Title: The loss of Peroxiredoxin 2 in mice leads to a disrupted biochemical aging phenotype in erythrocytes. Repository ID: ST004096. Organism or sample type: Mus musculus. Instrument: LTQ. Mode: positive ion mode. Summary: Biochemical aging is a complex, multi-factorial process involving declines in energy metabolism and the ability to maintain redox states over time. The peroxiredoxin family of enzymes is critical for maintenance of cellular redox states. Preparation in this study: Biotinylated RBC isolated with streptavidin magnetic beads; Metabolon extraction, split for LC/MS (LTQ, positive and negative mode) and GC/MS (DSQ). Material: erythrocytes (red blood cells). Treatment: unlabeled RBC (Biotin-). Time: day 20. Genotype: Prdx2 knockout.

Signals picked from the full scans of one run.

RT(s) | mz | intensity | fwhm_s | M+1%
375 | 585.3 | 1.2e4 | 5 | -
375 | 703.4 | 1.2e4 | 3 | -
375 | 628.1 | 1.2e4 | 3 | -
376 | 213.0 | 2.9e4 | 22 | -
376 | 289.0 | 2.8e4 | 10 | -
376 | 264.1 | 2.3e4 | 7 | -
376 | 477.2 | 2.2e4 | 2 | -
376 | 796.5 | 2.2e4 | 8 | -
376 | 310.8 | 2.2e4 | 3 | -
376 | 773.4 | 2.1e4 | 3 | -
376 | 104.2 | 2.1e4 | 42 | -
376 | 470.3 | 2.0e4 | 4 | 32
376 | 686.3 | 2.0e4 | 4 | 64
376 | 774.6 | 1.8e4 | 4 | -
376 | 449.1 | 1.8e4 | 4 | -
376 | 548.0 | 1.7e4 | 4 | -
376 | 379.3 | 1.6e4 | 10 | -
376 | 760.2 | 1.5e4 | 3 | -
376 | 683.9 | 1.5e4 | 2 | -
376 | 704.4 | 1.2e4 | 3 | -
376 | 556.1 | 1.2e4 | 3 | -
376 | 635.6 | 5.7e4 | 1 | -
376 | 827.3 | 3.8e4 | 4 | -
376 | 193.1 | 3.6e4 | 21 | -
376 | 540.2 | 3.4e4 | 2 | -
376 | 294.2 | 3.1e4 | 7 | -
376 | 531.2 | 2.4e4 | 3 | -
376 | 270.2 | 2.4e4 | 9 | -
376 | 650.2 | 2.3e4 | 2 | -
376 | 334.3 | 2.3e4 | 5 | -
376 | 848.5 | 2.2e4 | 3 | -
376 | 481.0 | 2.1e4 | 3 | -
376 | 586.3 | 2.0e4 | 8 | -
376 | 316.3 | 1.7e4 | 3 | -
376 | 705.4 | 1.7e4 | 2 | -
376 | 657.1 | 1.4e4 | 2 | -
376 | 867.7 | 1.4e4 | 3 | -
376 | 347.1 | 1.3e4 | 3 | -
376 | 416.5 | 1.2e4 | 7 | -
376 | 589.7 | 1.1e4 | 3 | -
376 | 649.3 | 1.0e4 | 2 | -
376 | 469.3 | 8.1e3 | 3 | -
376 | 725.6 | 7.6e3 | 3 | -
377 | 412.7 | 3.8e4 | 5 | -
377 | 806.4 | 3.8e4 | 9 | -
377 | 291.1 | 1.8e4 | 7 | -
377 | 266.2 | 1.7e4 | 9 | -
377 | 357.3 | 1.5e4 | 3 | -
377 | 735.9 | 1.5e4 | 6 | -
377 | 320.6 | 3.2e4 | 5 | -
377 | 851.3 | 3.0e4 | 4 | -
377 | 367.2 | 2.3e4 | 4 | -
377 | 584.2 | 2.1e4 | 2 | -
377 | 476.4 | 1.8e4 | 4 | -
377 | 594.4 | 1.6e4 | 2 | -
377 | 461.7 | 1.2e4 | 4 | -
377 | 510.4 | 8.8e3 | 2 | -
377 | 600.8 | 7.7e3 | 2 | -
377 | 671.6 | 6.9e3 | 2 | -
377 | 805.0 | 4.6e4 | 4 | -
377 | 409.6 | 4.3e4 | 5 | -
377 | 415.3 | 2.3e4 | 5 | -
378 | 546.2 | 6.9e4 | 2 | 38
378 | 453.9 | 4.9e4 | 7 | -
378 | 570.1 | 2.8e4 | 5 | -
378 | 600.2 | 1.7e4 | 10 | -
378 | 572.3 | 1.4e4 | 4 | -
378 | 638.1 | 1.3e4 | 4 | -
378 | 374.1 | 1.1e4 | 2 | -
378 | 625.5 | 7.9e3 | 3 | -
378 | 234.1 | 6.1e4 | 27 | -
378 | 804.2 | 2.0e4 | 12 | -
378 | 807.6 | 1.7e4 | 3 | -
378 | 404.3 | 1.3e4 | 5 | -
378 | 343.3 | 1.2e4 | 5 | -
378 | 878.4 | 8.4e3 | 3 | -
379 | 148.1 | 4.8e4 | 26 | -
379 | 190.1 | 2.6e4 | 16 | -
379 | 326.3 | 2.4e4 | 6 | -
379 | 327.2 | 2.1e4 | 5 | -
379 | 249.1 | 1.5e4 | 8 | -
379 | 114.2 | 4.1e4 | 42 | -
379 | 340.4 | 3.2e4 | 7 | -
379 | 409.4 | 3.1e4 | 4 | -
379 | 385.3 | 2.8e4 | 20 | -
379 | 305.8 | 2.1e4 | 5 | -
379 | 261.1 | 2.0e4 | 9 | -
379 | 406.6 | 1.9e4 | 3 | -
379 | 333.7 | 1.1e4 | 3 | -
379 | 528.6 | 1.1e4 | 4 | 41
379 | 383.4 | 3.9e4 | 9 | -
379 | 399.3 | 3.6e4 | 19 | -
379 | 271.1 | 3.4e4 | 18 | -
379 | 336.0 | 3.0e4 | 5 | -
379 | 228.1 | 2.4e4 | 10 | -
379 | 286.1 | 2.2e4 | 15 | -
379 | 372.4 | 1.8e4 | 8 | -
379 | 497.0 | 1.0e4 | 3 | -
379 | 489.1 | 6.9e3 | 3 | -
380 | 256.2 | 3.1e4 | 25 | -
380 | 288.1 | 2.9e4 | 11 | -
380 | 243.1 | 2.8e4 | 11 | -
380 | 274.1 | 2.5e4 | 6 | -
380 | 287.0 | 2.3e4 | 8 | -
380 | 316.1 | 1.9e4 | 9 | -
380 | 390.3 | 1.8e4 | 4 | -
380 | 125.2 | 1.6e4 | 8 | -
380 | 341.0 | 1.3e4 | 2 | -
380 | 428.0 | 1.1e4 | 3 | -
380 | 451.2 | 7.2e3 | 2 | -
380 | 124.1 | 6.7e4 | 37 | -
380 | 412.2 | 4.8e4 | 6 | -
380 | 188.1 | 3.2e4 | 13 | -
380 | 218.1 | 2.9e4 | 24 | -
380 | 267.1 | 1.8e4 | 21 | -
380 | 342.0 | 1.4e4 | 5 | -
380 | 361.2 | 1.1e4 | 4 | -
381 | 279.1 | 6.8e4 | 23 | -
381 | 325.3 | 6.4e4 | 12 | -
381 | 217.1 | 4.2e4 | 30 | -
381 | 191.1 | 3.4e4 | 22 | -
381 | 272.1 | 3.1e4 | 11 | -
381 | 216.1 | 2.9e4 | 13 | -
381 | 241.1 | 2.7e4 | 12 | -
381 | 285.1 | 2.7e4 | 13 | -
381 | 310.0 | 2.6e4 | 4 | -
381 | 251.1 | 2.6e4 | 19 | -
381 | 292.0 | 2.6e4 | 8 | -
381 | 283.1 | 2.4e4 | 17 | -
381 | 258.1 | 2.3e4 | 19 | -
381 | 158.2 | 2.1e4 | 27 | -
381 | 252.1 | 2.0e4 | 8 | -
381 | 215.1 | 2.0e4 | 28 | -
381 | 363.8 | 1.9e4 | 6 | -
381 | 275.1 | 1.5e4 | 9 | -
381 | 346.0 | 1.5e4 | 2 | -
381 | 238.1 | 1.5e4 | 8 | -
381 | 360.1 | 1.4e4 | 5 | -
381 | 456.0 | 1.2e4 | 2 | -
381 | 432.0 | 1.1e4 | 3 | -
381 | 347.4 | 9.4e3 | 2 | -
381 | 231.1 | 3.2e4 | 8 | -
381 | 227.1 | 2.8e4 | 23 | -
381 | 321.6 | 1.7e4 | 2 | -
381 | 389.3 | 1.3e4 | 4 | -
381 | 377.9 | 9.2e3 | 3 | -
381 | 592.8 | 7.0e3 | 2 | -
381 | 329.2 | 2.1e4 | 10 | -
381 | 415.3 | 1.6e4 | 4 | -
381 | 441.6 | 1.1e4 | 2 | -
381 | 444.8 | 9.5e3 | 4 | -
381 | 578.1 | 7.7e3 | 6 | -
381 | 436.2 | 7.4e3 | 3 | -
382 | 295.0 | 3.5e4 | 9 | -
382 | 341.3 | 1.7e4 | 5 | -
382 | 381.2 | 1.1e4 | 8 | -
382 | 348.2 | 9.7e3 | 4 | -
382 | 446.1 | 8.8e3 | 3 | -
382 | 502.2 | 7.7e3 | 3 | -
382 | 379.3 | 7.6e3 | 4 | -
382 | 250.1 | 1.7e4 | 30 | -
382 | 439.0 | 1.5e4 | 5 | -
382 | 364.9 | 9.0e3 | 8 | -
382 | 442.4 | 7.8e3 | 3 | -
383 | 410.5 | 5.1e4 | 3 | -
383 | 171.2 | 4.8e4 | 33 | -
383 | 178.0 | 4.3e4 | 42 | -
383 | 299.1 | 3.0e4 | 23 | -
383 | 309.0 | 2.8e4 | 13 | -
383 | 297.1 | 2.7e4 | 25 | -
383 | 141.2 | 2.1e4 | 33 | -
383 | 282.1 | 1.8e4 | 10 | -
383 | 242.1 | 1.7e4 | 13 | -
383 | 263.1 | 1.5e4 | 15 | -
383 | 358.1 | 8.0e3 | 4 | -
383 | 456.1 | 7.8e3 | 2 | -
383 | 805.3 | 6.4e4 | 4 | -
383 | 184.1 | 5.8e4 | 20 | -
383 | 212.1 | 4.4e4 | 22 | -
383 | 211.0 | 4.1e4 | 22 | -
383 | 259.9 | 3.5e4 | 17 | -
383 | 262.1 | 2.9e4 | 6 | -
383 | 409.2 | 2.8e4 | 4 | -
383 | 311.6 | 2.7e4 | 3 | -
383 | 526.1 | 2.6e4 | 10 | 54
383 | 233.1 | 2.4e4 | 11 | -
383 | 138.2 | 2.3e4 | 20 | -
383 | 244.1 | 2.1e4 | 8 | -
383 | 277.1 | 1.6e4 | 2 | -
383 | 156.2 | 1.6e4 | 26 | -
383 | 352.1 | 1.3e4 | 7 | -
383 | 468.1 | 1.1e4 | 5 | -
383 | 380.1 | 1.1e4 | 3 | -
383 | 422.1 | 9.4e3 | 2 | -
383 | 335.0 | 9.1e3 | 7 | -
383 | 461.8 | 7.3e3 | 4 | -
383 | 112.1 | 7.1e3 | 5 | -
383 | 810.9 | 7.1e3 | 4 | -
383 | 143.1 | 3.2e4 | 28 | -
383 | 146.1 | 3.0e4 | 17 | -
